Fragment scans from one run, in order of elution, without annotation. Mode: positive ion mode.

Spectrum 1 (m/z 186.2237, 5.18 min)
142.9811 999
144.9762 517
106.9622 491
133.9758 491
173.9661 482
70.0458 456
124.9722 456
116.9346 421
132.0262 421
74.0909 403
174.9965 386
126.0484 368
138.9619 333
104.9619 307
119.0605 298
94.0789 272
92.0108 53

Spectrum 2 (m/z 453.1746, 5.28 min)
414.8524 999
136.0583 941
135.0995 685
369.0432 685
296.2560 674
281.2477 639
254.0758 627
338.2306 627
341.8947 616
159.0786 604
166.0981 604
194.1257 604
279.2500 593
167.0402 581
199.1403 569
145.0889 558
252.2024 558
389.3440 558
345.3067 534
137.0065 523
450.3762 523
82.9018 511
208.0309 511
298.2862 511
344.3275 511
343.0615 500
360.2433 500
126.0508 488

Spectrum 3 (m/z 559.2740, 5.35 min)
559.2675 999
142.9371 449
197.1333 118
144.9311 108
305.1166 102
83.9993 100
501.3507 100
104.1142 96
228.0470 96
161.1319 95
331.1394 95
557.6057 93
458.0222 91
57.0358 89
126.0600 89
318.2060 89
501.8140 89
211.1468 87
215.1774 87
350.8792 87
82.9581 85
347.2487 85
521.2781 85
202.1693 83
359.2103 83
363.3309 83
505.0718 81
543.2709 81

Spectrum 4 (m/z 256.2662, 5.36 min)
240.2744 999
119.0847 769
234.9411 729
179.0239 715
129.0746 661
105.0274 648
137.0603 634
97.9711 607
199.9075 607
236.9506 607
203.0922 580
200.9212 567
198.9176 554
133.0696 540
216.9269 526
160.0813 513
134.9357 500
186.9279 472
236.9721 472
107.0859 459
252.9393 445
91.0558 432
178.0831 419
241.2718 337
162.9858 270
223.0585 270
199.9272 256
110.9840 189

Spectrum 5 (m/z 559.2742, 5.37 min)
109.0979 999
142.9394 955
357.1962 633
396.8489 611
439.7511 611
259.1740 600
168.0986 566
385.1683 566
535.2203 566
363.3081 522
428.3600 522
109.0667 500
224.1411 500
370.8915 489
430.9863 489
328.9893 478
340.2715 478
535.7819 478
354.2365 466
365.3125 466
520.2658 466
199.0536 455
200.1298 455
215.1776 455
203.0894 444
253.1924 444
408.9935 444
423.3608 444

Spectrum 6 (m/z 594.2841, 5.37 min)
571.2628 999
573.2788 563
572.2570 443
589.2781 336
440.3060 281
554.2654 275
553.2532 258
591.2802 258
573.3392 227
261.1566 203
400.0250 203
255.2029 192
263.1274 189
283.2698 185
521.2598 185
439.8220 182
572.8075 175
355.2967 172
491.3098 172
100.0809 168
489.2487 168
571.3994 168
589.3412 168
297.1472 158
473.2535 158
305.2103 151
388.2578 151
415.3452 151

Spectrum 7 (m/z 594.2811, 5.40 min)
573.2734 999
591.2873 686
555.2566 647
160.1015 497
574.2955 403
295.1069 283
571.2689 279
592.2843 270
488.0302 257
589.2780 257
100.0768 236
360.8929 232
572.2499 206
184.1210 201
211.2014 201
421.1899 201
427.2446 201
199.1487 197
337.2181 197
372.2175 197
538.2516 197
237.1279 193
314.2970 193
338.3330 189
144.0463 184
368.3099 184
456.1249 184
557.2785 184

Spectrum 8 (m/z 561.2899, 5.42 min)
561.2815 999
142.9382 361
159.1219 110
203.1116 107
407.8871 105
184.0750 100
538.4956 98
559.2701 98
121.1048 93
134.1049 91
431.2165 89
541.2499 89
258.8661 86
233.2205 84
339.1929 84
461.3021 84
478.6677 84
171.1080 83
314.3249 83
239.1872 81
505.2313 81
487.2500 79
259.9200 77
534.8556 77
146.9828 76
175.1460 76
186.1315 76
506.9674 74

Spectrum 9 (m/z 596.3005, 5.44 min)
310.2696 999
573.2767 842
591.2825 521
575.2864 225
592.2855 203
574.2763 173
162.0726 162
492.2704 148
341.8540 145
437.2017 145
201.1548 140
427.3101 140
572.9254 137
231.9223 135
536.9508 135
519.2413 129
556.2807 129
184.0723 126
371.2126 123
452.8173 123
529.2587 123
158.0816 118
592.3928 118
138.0795 115
328.1630 115
359.2094 115
377.3306 115
144.1011 112

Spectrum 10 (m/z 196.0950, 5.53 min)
156.9613 999
174.9745 752
183.0309 619
98.9736 561
161.9537 542
128.0213 514
158.9707 514
158.0082 504
175.0094 504
95.0480 485
120.9518 485
152.9534 457
143.0597 447
192.9867 447
153.0228 438
134.9401 428
121.9514 419
121.0294 390
139.9462 380
147.0722 380
162.9957 380
115.9988 371
138.9596 371
165.0233 371
135.0510 361
95.0829 352
140.9503 352
160.1968 342

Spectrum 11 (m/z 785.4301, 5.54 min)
437.1919 999
368.3120 854
369.3173 236
438.1936 180
371.2190 140
451.2046 131
439.2067 107
387.7445 72
373.2434 65
536.1771 63
417.2691 62
658.1191 62
155.0071 61
373.2232 61
440.2178 61
208.9298 60
323.1455 58
369.3719 58
307.1868 57
368.3787 57
398.1847 57
145.0650 55
373.2315 55
571.2179 53
83.8899 52
726.3312 52
538.7824 51
673.2418 51

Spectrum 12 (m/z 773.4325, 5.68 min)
437.1906 999
438.1941 604
439.1959 115
460.8396 70
276.8853 67
695.7158 67
168.0598 65
169.8954 65
178.1200 65
217.0425 63
369.3185 63
744.2748 63
183.1750 62
368.3330 62
437.0895 62
650.7821 60
771.4871 60
410.0234 59
107.9623 57
340.1758 57
401.2229 57
417.2074 57
300.3027 56
399.2413 56
303.3019 55
469.3410 55
641.2831 55
284.0936 53

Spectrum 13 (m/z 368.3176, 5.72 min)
368.3134 999
268.2609 229
145.1083 90
172.1324 90
235.1416 90
268.2899 88
143.0802 87
351.3562 85
181.1164 83
314.1459 83
130.9979 82
202.9477 82
144.1014 80
235.9414 80
256.2047 80
300.9617 80
116.0526 78
144.0847 78
315.1196 78
186.1306 75
289.8656 75
325.9408 75
75.1029 73
161.0970 73
193.1352 73
195.0304 73
264.9049 73
266.9483 72

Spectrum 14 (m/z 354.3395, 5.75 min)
354.3362 999
336.3241 273
352.3202 194
233.0813 143
205.0129 130
118.0905 121
199.0339 118
143.0837 110
161.0188 110
147.0989 107
107.0447 105
186.9497 105
215.0694 105
117.0683 103
137.0463 103
110.1036 101
138.0938 101
152.0194 101
226.1676 101
309.2789 101
173.9429 98
193.0191 98
222.9011 94
129.0904 92
201.0847 92
351.2592 92
261.2338 89
186.1293 87

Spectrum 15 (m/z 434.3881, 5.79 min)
328.3188 999
372.3399 478
373.3517 226
329.3236 221
284.2982 211
136.9436 168
303.1198 163
202.1661 160
267.8976 158
143.0335 155
215.0661 150
338.8563 147
368.8979 147
146.1200 140
147.1156 140
187.1398 140
345.2458 135
347.1939 135
167.0350 132
285.2949 132
313.2083 132
290.1282 130
309.1944 130
113.0763 127
329.3641 127
331.2280 125
119.0866 122
197.9827 122

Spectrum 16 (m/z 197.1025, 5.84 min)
141.0756 999
138.9633 903
156.9708 826
111.9835 634
176.9814 615
129.0361 567
119.0867 557
169.0152 538
177.0837 538
191.0372 538
131.9691 528
195.0331 528
161.0439 519
175.0437 509
113.9601 480
158.9683 480
159.1095 480
184.9696 480
120.9519 461
157.9618 461
150.9813 451
193.0549 451
116.9732 442
90.9684 432
104.9959 432
129.0677 432
134.9494 432
112.9960 423

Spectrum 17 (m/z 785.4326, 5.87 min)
437.1924 999
371.2187 419
438.1941 290
373.2326 145
438.2404 123
439.2000 96
372.2219 67
368.3114 59
166.0548 41
278.0187 41

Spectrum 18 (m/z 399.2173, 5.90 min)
337.3306 999
336.3230 800
165.0901 609
396.3422 562
223.0320 370
274.9927 370
397.3477 364
248.2326 351
380.3320 351
156.1003 344
213.0297 344
147.1129 337
237.2204 337
245.1586 337
131.0891 324
250.1918 324
239.1758 318
272.9319 311
338.9044 311
88.9970 304
277.9261 304
293.1599 304
97.0248 298
323.7007 291
151.1478 284
277.0779 284
325.1444 284
145.0941 278

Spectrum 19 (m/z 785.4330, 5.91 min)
437.1914 999
371.2179 959
372.2228 309
438.1966 280
396.3499 98
372.2642 77
282.2785 70
719.5408 69
368.3085 67
557.7842 67
597.7896 66
196.9378 65
373.2335 65
184.0690 63
374.2470 63
371.1560 62
436.2713 62
320.2316 61
314.1178 59
229.9914 58
339.2013 58
367.3264 58
181.1164 56
357.1174 56
385.1411 56
521.7006 56
667.1876 56
397.3960 54

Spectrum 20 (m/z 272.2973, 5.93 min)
136.9307 999
270.3148 985
158.1909 846
140.9599 567
118.9167 347
104.9988 333
228.9759 301
254.2759 301
147.0579 270
62.0094 257
151.1134 257
159.1992 257
117.0734 243
183.0675 239
216.9431 234
256.2556 225
272.2977 225
107.0895 220
157.1818 216
95.0985 211
221.7978 211
265.1283 207
180.0125 203
227.1107 203
104.1182 198
132.0951 198
261.0537 198
158.9910 194

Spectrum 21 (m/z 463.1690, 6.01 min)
356.3518 999
400.3855 631
407.0943 508
357.3563 500
437.1814 483
137.1022 467
400.3353 450
353.1601 442
107.0879 434
264.0801 434
233.0176 409
341.2151 409
358.3569 401
391.1363 401
109.1010 393
169.0955 385
445.4124 385
125.0259 377
129.0723 377
201.2004 360
296.0614 360
233.2301 352
334.8651 352
351.0560 352
234.0084 344
323.2282 344
323.2997 344
408.0958 344

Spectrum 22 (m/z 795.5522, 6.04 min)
795.5471 999
376.3389 220
423.0492 216
497.2260 205
420.3300 201
155.0061 193
95.0810 189
537.2143 185
336.1454 181
145.0699 173
491.0186 173
657.2830 169
233.1875 165
415.3611 165
469.3585 165
411.1924 161
133.0569 157
184.0716 157
361.2711 157
527.2069 157
354.8692 153
773.9644 153
371.2249 150
421.1862 150
748.1708 150
771.3549 145
632.1743 142
682.7456 142

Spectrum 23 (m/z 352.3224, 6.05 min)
336.3225 999
159.1113 429
319.3812 429
265.0602 414
279.0508 414
266.2434 398
106.1063 390
285.1809 390
106.0848 382
193.1765 382
75.0666 367
107.0920 367
278.2407 367
239.0892 359
244.9278 351
288.8571 343
304.0680 343
102.0958 336
131.0501 336
259.0650 328
261.0761 328
92.9482 320
301.2169 320
135.1145 312
182.1295 312
208.0253 312
291.8905 304
213.2152 281

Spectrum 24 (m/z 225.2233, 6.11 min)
138.9622 999
187.0638 728
211.0657 559
170.9653 491
140.9622 474
199.0843 466
139.0091 457
153.0732 457
86.0699 440
104.9551 440
159.0461 440
115.0562 406
120.0197 406
169.0488 406
166.9585 372
184.0807 372
119.0803 356
156.9736 356
131.0820 330
204.0002 330
174.9833 322
191.0511 322
193.0853 313
195.0998 305
105.0008 296
145.0723 296
201.0198 296
127.0062 288

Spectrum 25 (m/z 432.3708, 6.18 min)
432.3703 999
331.2117 364
329.1913 259
126.0242 245
156.1721 232
161.0667 232
130.0889 228
109.1145 223
166.0775 223
331.1212 223
124.1179 219
246.0685 219
370.2099 215
305.0366 210
357.1661 210
95.0830 206
104.1040 206
281.8989 206
324.2445 202
373.1702 202
280.2583 193
309.1459 193
375.1846 193
201.0819 188
133.1051 184
138.0517 184
165.0643 184
301.9424 184

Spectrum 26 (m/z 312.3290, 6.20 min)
296.3320 999
140.9152 689
269.9237 689
222.9963 666
276.8990 655
258.8904 597
105.0692 586
174.1819 574
184.2078 574
250.9001 574
252.9901 551
184.0702 539
195.9511 539
137.0045 528
143.0125 528
258.2749 528
180.9532 505
102.9284 494
197.9776 482
240.2628 482
294.9166 482
268.2923 471
292.9861 448
294.3080 448
218.9399 436
230.2600 436
295.1930 436
170.0150 425

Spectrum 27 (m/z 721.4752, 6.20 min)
373.2327 999
374.2355 329
371.2197 217
184.0754 87
179.0669 73
341.2074 73
719.3118 60
378.3331 60
372.2141 59
519.2686 51
375.2419 50
216.9111 49
391.0146 49
344.3270 48
330.0619 46
352.3264 44
346.8894 44
368.9943 44
309.0098 43
339.1958 43
370.7156 43
371.3223 43
247.1244 42
337.1165 41
643.4620 41
528.3088 40

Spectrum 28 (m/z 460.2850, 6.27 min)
417.2396 999
418.2472 768
356.3469 754
176.9924 672
458.3814 551
399.2246 363
400.3800 277
236.1524 263
312.3320 252
419.2516 235
371.2328 224
146.1237 217
247.1370 210
275.1741 210
338.2711 199
147.0806 195
356.1582 195
159.0839 188
375.1800 188
411.2576 185
188.0992 181
218.1343 181
295.2614 181
129.0995 178
131.0731 178
201.0555 178
418.3058 178
451.2202 178

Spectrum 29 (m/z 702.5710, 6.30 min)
352.3150 999
373.2345 661
396.3482 333
422.3582 323
375.2577 300
544.5132 300
353.3187 290
150.0958 271
184.0406 262
371.2239 262
359.2144 252
135.1809 247
354.3182 247
387.0840 247
138.0893 243
365.3055 243
179.0721 238
352.4013 238
527.7836 238
120.0723 233
382.1224 233
535.1475 233
587.2986 233
284.3055 228
367.2887 224
123.1208 219
300.3344 219
604.2314 214

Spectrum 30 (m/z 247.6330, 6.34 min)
136.9308 999
217.0545 508
191.9430 491
144.0370 482
147.0773 473
98.9758 464
183.1161 464
172.9529 456
222.9250 447
117.0683 421
121.1008 421
192.9390 412
238.9112 412
193.1214 394
177.0204 377
208.0743 377
154.9418 359
185.2079 359
105.0682 342
127.0310 333
138.0587 333
153.0168 333
194.1233 324
145.0892 315
169.0516 315
221.0699 315
231.9381 315
218.9840 298

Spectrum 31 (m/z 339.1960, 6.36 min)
230.2546 999
224.9100 945
290.9026 891
277.0179 729
234.8580 716
105.0668 702
268.9244 661
280.1551 648
120.9651 635
95.1005 621
225.0353 621
240.1084 621
324.3770 621
282.9184 607
198.9637 594
152.1421 580
277.8959 580
299.1588 580
219.0133 567
309.3348 567
229.0331 554
317.2203 540
112.9898 526
174.1922 526
194.9221 526
182.9734 513
297.1438 513
269.9169 500

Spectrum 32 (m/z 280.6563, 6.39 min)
136.9316 999
192.9574 843
228.9748 556
198.9636 537
210.9637 524
159.0561 450
112.9889 443
154.9397 437
138.9293 375
159.0310 368
162.1057 343
176.1136 343
158.0393 337
128.1091 325
133.0958 325
211.1494 325
121.1007 319
161.0985 319
255.0057 312
135.1158 306
179.9724 306
155.0481 300
149.0233 293
174.1501 293
257.1349 293
214.0145 287
117.9046 281
137.0996 275

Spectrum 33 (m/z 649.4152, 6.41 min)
373.2331 999
299.1611 580
378.3319 524
371.2168 443
374.2386 250
372.2241 188
341.2056 110
301.1293 107
300.1616 105
313.2161 100
179.0675 92
387.2279 83
331.1427 79
251.0352 73
476.2391 71
371.1671 70
374.3313 68
451.6632 68
377.2732 67
214.1834 66
288.0161 60
370.9832 60
326.2854 59
372.2907 59
99.9118 58
277.1734 58
333.2162 58
486.7615 58

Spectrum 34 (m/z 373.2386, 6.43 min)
312.3242 999
325.3251 483
269.0288 474
208.9271 457
127.0309 449
331.3275 440
175.8235 423
311.3143 423
129.1423 415
146.0658 415
371.1174 415
317.2096 390
201.1975 381
297.2329 381
336.9263 381
285.2852 372
321.1788 372
333.1656 372
130.9887 364
181.9846 364
283.0956 364
316.0311 364
185.1347 356
254.2758 347
275.1177 347
286.1862 347
112.0846 339
261.1630 339

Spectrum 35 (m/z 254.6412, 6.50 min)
136.9315 999
234.9482 847
216.9492 754
154.9380 703
184.0864 626
179.0959 559
124.9927 457
170.0021 440
181.0737 440
149.0887 432
231.0878 432
195.0668 423
214.9238 423
221.1439 406
245.0558 390
222.9964 372
174.9519 364
158.9661 356
161.1477 356
240.1549 347
172.9687 339
217.9352 339
116.9672 330
184.0675 330
237.1346 330
193.9683 322
188.9240 313
218.9371 313

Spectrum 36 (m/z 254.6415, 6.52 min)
136.9333 999
216.9360 767
230.9299 663
111.0786 448
133.0619 440
134.9453 416
118.9204 408
126.0334 400
128.9913 400
239.9334 400
184.0732 384
198.9262 376
163.0294 368
162.1341 360
172.1303 360
131.0028 352
154.9422 352
252.9557 352
121.0420 344
143.0341 344
169.0571 336
168.0655 320
171.1167 312
179.0377 312
174.9469 296
181.0820 296
234.9449 288
236.9421 288

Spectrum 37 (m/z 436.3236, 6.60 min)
418.3057 999
419.3110 356
254.2887 353
164.0444 309
362.2789 298
182.0573 287
363.2819 250
280.2951 228
149.1274 220
135.0836 217
255.2856 213
243.1601 198
126.0354 191
180.0420 191
320.9011 191
183.0676 187
107.0827 184
394.9732 184
102.0565 180
109.0377 176
135.0212 173
147.1159 173
253.1608 173
266.2786 173
416.7166 173
95.0889 169
126.0153 169
156.0306 169

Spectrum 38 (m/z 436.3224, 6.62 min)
418.3109 999
362.2767 459
419.3141 440
266.2812 281
363.2808 263
246.1513 259
177.0947 240
334.0852 226
414.1468 207
132.0747 204
303.2403 204
179.9728 200
258.7903 200
113.0936 189
340.2427 189
195.0585 185
255.0317 185
347.9573 185
173.0603 181
344.2699 181
137.0023 178
385.1532 178
176.0428 174
227.1770 174
97.0070 170
228.9793 170
292.1324 170
400.2917 170

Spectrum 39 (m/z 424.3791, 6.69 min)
424.3778 999
422.3511 514
191.0487 342
190.9579 303
261.0425 303
97.0971 297
385.2469 297
112.1115 291
179.9728 291
283.1731 291
207.1145 280
360.2556 280
257.2216 263
123.0766 257
337.2081 257
238.2202 251
261.1152 251
55.0644 245
130.9980 240
134.1054 234
177.0179 234
200.1497 234
267.1664 234
149.0911 228
357.2343 228
303.0117 223
339.2444 223
390.2758 223

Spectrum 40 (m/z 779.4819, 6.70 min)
341.2075 999
401.2292 754
402.2304 293
342.2098 222
403.2307 97
401.2700 71
184.0723 52
218.0639 51

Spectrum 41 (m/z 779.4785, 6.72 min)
341.2069 999
342.2100 336
401.2298 330
184.0704 320
402.2287 160
401.2955 146
125.9306 97
501.1864 86
665.4272 84
341.2707 82
234.1974 79
707.7300 79
603.3028 76
394.3611 75
502.3136 73
503.5224 73
144.0133 71
371.2368 71
376.2547 71
403.2262 71
405.2280 71
680.4362 71
164.9317 70
533.3040 70
214.1285 67
423.2508 67
503.4911 67
404.2493 65

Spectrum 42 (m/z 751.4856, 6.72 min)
401.2286 999
341.2084 986
373.2338 483
184.0738 451
342.2080 326
179.0694 271
374.2373 219
376.2411 192
402.2285 192
452.3238 162
113.0724 135
412.3677 135
134.1629 132
419.1851 130
363.2100 122
469.1267 122
180.0715 117
329.1810 117
386.2759 117
400.2483 117
723.2595 117
344.1319 115
149.0911 112
173.1257 112
329.0691 112
372.2991 112
378.2575 112
587.3419 112

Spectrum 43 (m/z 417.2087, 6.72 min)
184.0720 999
233.0088 795
296.1439 722
227.1050 698
308.1460 662
166.1037 614
230.0942 614
328.3407 602
215.9923 590
335.8653 590
136.9301 578
310.0772 578
388.3371 578
239.1297 554
283.2654 554
119.0805 541
212.9021 541
286.2472 541
320.9049 541
335.1767 530
415.2444 518
210.9650 493
293.1395 493
216.0771 481
408.8130 481
255.0761 470
173.1257 457
183.0678 457

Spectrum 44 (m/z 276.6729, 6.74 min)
149.0210 999
257.1419 450
101.0603 421
232.1531 386
121.0199 380
234.9513 368
257.9843 356
163.0468 345
104.1072 339
113.0215 339
274.2740 339
95.0501 327
131.0040 327
184.0755 321
139.0186 310
197.1360 298
199.9610 275
136.9369 269
228.9640 269
273.1354 263
99.0014 257
107.0941 257
198.9648 257
206.0223 257
275.1301 257
105.1089 240
216.9490 240
104.1243 234

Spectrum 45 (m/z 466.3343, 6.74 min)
294.3186 999
383.1530 708
98.9856 609
312.3177 559
464.2960 468
149.0375 390
95.0889 383
324.3306 383
374.0623 376
127.0467 369
184.0782 369
227.1378 369
449.3755 369
149.0205 354
460.1914 347
463.3005 340
48.9274 333
381.2166 333
409.2551 333
437.2065 333
231.9108 326
311.3178 326
154.9393 319
156.0405 319
275.8078 319
296.9622 312
425.1225 312
138.0213 305

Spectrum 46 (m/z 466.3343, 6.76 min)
294.3155 999
312.3237 282
463.3258 250
464.3068 194
295.3236 180
184.0760 173
392.2882 173
417.2203 140
154.9716 135
155.0125 133
124.9392 131
135.0767 124
269.1987 121
294.3665 117
199.0537 114
313.3310 114
443.3499 114
295.2032 112
306.8807 112
377.0921 112
182.0518 110
216.9696 107
334.2740 107
359.4026 107
282.0761 105
387.6552 105
393.2924 105
151.1404 103

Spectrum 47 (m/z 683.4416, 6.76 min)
683.4319 999
542.4898 478
419.1767 281
639.2811 247
543.4874 240
290.2282 220
145.0509 210
264.2613 210
196.0764 186
595.8267 180
525.5101 176
605.1212 169
394.3055 163
297.1886 159
481.2662 159
189.0907 156
392.6958 156
542.5620 156
140.0440 152
288.9171 152
358.3552 152
424.2905 152
339.2915 149
548.4996 146
665.5089 146
291.0114 142
481.2007 142
163.1484 139

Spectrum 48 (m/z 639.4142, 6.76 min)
639.4058 999
184.0710 290
471.2397 151
365.1987 146
105.0743 141
107.0510 141
554.1729 141
226.9521 139
594.2383 134
215.1292 131
594.4827 124
510.3647 116
525.6833 116
549.3470 116
141.9820 114
373.2372 114
406.2110 114
283.0203 111
366.8730 111
529.8002 111
451.4356 108
169.1059 106
225.2145 106
311.2164 106
541.0804 103
122.0307 101
131.0663 101
287.1698 101

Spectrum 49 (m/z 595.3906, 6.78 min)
184.0729 999
291.2152 377
507.2558 339
551.2537 327
277.1805 320
496.8144 320
157.1008 302
250.1792 302
458.2056 302
363.1795 295
455.2471 289
526.0986 289
134.0915 270
212.1452 270
444.8841 270
520.2799 270
526.2766 270
180.1382 264
488.7742 264
509.2646 264
593.2759 264
287.1969 258
305.1794 258
309.1987 258
528.3455 251
181.9929 245
217.1015 245
385.1999 245

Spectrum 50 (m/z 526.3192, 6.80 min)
184.0716 999
341.3038 787
256.2636 669
155.0098 502
342.3063 469
104.1061 357
524.2672 288
464.8241 272
471.3017 254
524.3517 251
353.3089 218
473.2644 203
465.2383 200
105.0764 194
144.0776 188
171.0617 185
344.3233 182
98.9441 179
357.7229 179
182.9359 173
218.9399 164
116.0505 160
116.1062 160
142.9379 160
168.0757 160
200.1355 160
393.1413 160
173.1151 154

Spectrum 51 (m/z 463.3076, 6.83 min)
463.3023 999
294.3164 812
461.4065 203
295.3162 192
312.3238 173
392.2843 136
460.3912 132
173.0236 95
138.9670 92
143.0339 92
218.1402 89
155.0162 87
337.1652 87
356.0809 84
228.9761 79
344.1019 79
136.0169 77
190.1287 77
392.9047 77
448.3165 77
149.0958 76
213.2387 76
82.9183 71
180.0981 69
231.0605 69
236.1371 69
387.8902 69
442.6884 69

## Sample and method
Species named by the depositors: Bryozoan and Tunicates
Instrument: maXis
Preparation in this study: Invertebrate extracts analysed by UPLC-MS/MS on a maXis instrument.
Study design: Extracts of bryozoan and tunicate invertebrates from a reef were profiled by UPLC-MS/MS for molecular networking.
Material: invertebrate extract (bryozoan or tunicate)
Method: UPLC-MS/MS, maXis
Data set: Moorea Reef Invertebrate Interactions UPLC MS/MS
